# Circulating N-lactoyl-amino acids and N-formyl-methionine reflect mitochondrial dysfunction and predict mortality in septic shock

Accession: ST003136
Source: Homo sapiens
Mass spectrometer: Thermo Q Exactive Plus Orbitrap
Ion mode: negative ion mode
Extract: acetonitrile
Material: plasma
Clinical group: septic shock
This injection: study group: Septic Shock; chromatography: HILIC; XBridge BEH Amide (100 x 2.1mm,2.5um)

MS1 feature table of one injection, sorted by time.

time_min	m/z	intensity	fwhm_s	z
3.87	166.984	1.3e5	14	-
3.87	332.077	1.2e5	5	-
3.87	169.834	1.2e5	15	-
3.87	176.961	1.1e5	11	-
3.87	175.025	1.0e5	15	-
3.87	183.016	9.4e4	6	-
3.87	167.837	9.0e4	14	-
3.87	275.036	8.9e4	13	-
3.87	161.842	8.5e4	11	-
3.87	303.050	7.6e4	8	-
3.87	491.168	7.6e4	6	-
3.87	182.950	6.6e4	9	-
3.87	741.800	6.5e4	6	-
3.87	87.020	6.4e4	20	-
3.87	154.062	5.9e4	11	-
3.87	132.946	5.7e4	6	-
3.87	129.092	5.4e4	16	-
3.87	387.166	5.3e4	5	-
3.87	123.902	5.0e4	13	-
3.87	167.021	4.2e4	10	-
3.87	124.040	4.1e4	27	-
3.89	135.895	8.2e5	8	-
3.89	150.887	7.2e5	11	-
3.89	276.978	4.6e5	11	-
3.89	440.196	4.1e5	4	-
3.89	159.103	4.0e5	6	-
3.89	269.067	3.9e5	5	-
3.89	213.017	3.9e5	7	-
3.89	484.222	3.6e5	4	-
3.89	98.967	3.6e5	16	-
3.89	132.900	3.6e5	8	-
3.89	201.027	3.4e5	10	-
3.89	137.892	2.6e5	8	-
3.89	154.881	2.6e5	11	-
3.89	165.030	2.3e5	8	-
3.89	158.021	2.1e5	10	-
3.89	300.182	2.1e5	4	-
3.89	115.015	2.0e5	15	-
3.89	278.975	1.9e5	10	-
3.89	371.105	1.9e5	10	-
3.89	225.113	1.9e5	5	-
3.89	195.906	1.5e5	10	-
3.89	235.068	1.3e5	10	-
3.89	200.986	1.2e5	10	-
3.89	117.929	1.2e5	13	-
3.89	275.982	9.6e4	13	-
3.89	221.034	9.5e4	10	-
3.89	159.845	9.3e4	11	-
3.89	156.043	8.8e4	6	-
3.89	308.078	8.7e4	5	-
3.89	153.869	8.7e4	8	-
3.89	128.999	8.4e4	6	-
3.89	224.819	7.7e4	8	-
3.89	157.037	7.5e4	11	-
3.89	118.041	7.3e4	27	-
3.89	273.092	7.1e4	15	-
3.89	171.832	6.5e4	11	-
3.89	373.102	6.5e4	9	-
3.89	271.041	6.3e4	10	-
3.89	303.012	6.1e4	14	-
3.89	173.968	5.8e4	15	-
3.89	155.866	5.7e4	6	-
3.89	280.938	5.6e4	10	-
3.89	222.991	5.5e4	10	-
3.89	173.057	5.3e4	16	-
3.89	301.052	4.8e4	9	-
3.89	342.078	4.7e4	11	-
3.89	294.993	4.5e4	6	-
3.89	122.976	4.5e4	11	-
3.89	110.036	4.2e4	14	-
3.91	199.038	8.6e5	5	-
3.91	268.801	7.6e5	9	-
3.91	152.884	7.4e5	11	-
3.91	210.842	5.4e5	9	-
3.91	270.798	5.1e5	9	-
3.91	781.813	5.0e5	6	1
3.91	173.004	3.9e5	8	-
3.91	208.845	3.7e5	9	-
3.91	201.035	3.1e5	5	-
3.91	241.145	3.0e5	8	-
3.91	561.247	2.7e5	5	-
3.91	182.032	2.7e5	15	-
3.91	212.839	2.7e5	9	-
3.91	174.964	2.6e5	11	-
3.91	130.957	2.4e5	8	-
3.91	251.129	2.3e5	5	-
3.91	284.775	2.2e5	9	-
3.91	91.030	2.1e5	11	-
3.91	399.130	2.0e5	6	-
3.91	157.027	1.9e5	12	-
3.91	272.795	1.9e5	9	-
3.91	189.034	1.8e5	4	-
3.91	148.991	1.6e5	10	-
3.91	261.088	1.5e5	6	-
3.91	175.001	1.4e5	9	-
3.91	282.778	1.3e5	10	-
3.91	611.344	1.1e5	5	-
3.91	227.129	1.1e5	5	-
3.91	186.077	1.1e5	8	-
3.91	132.954	1.0e5	9	-
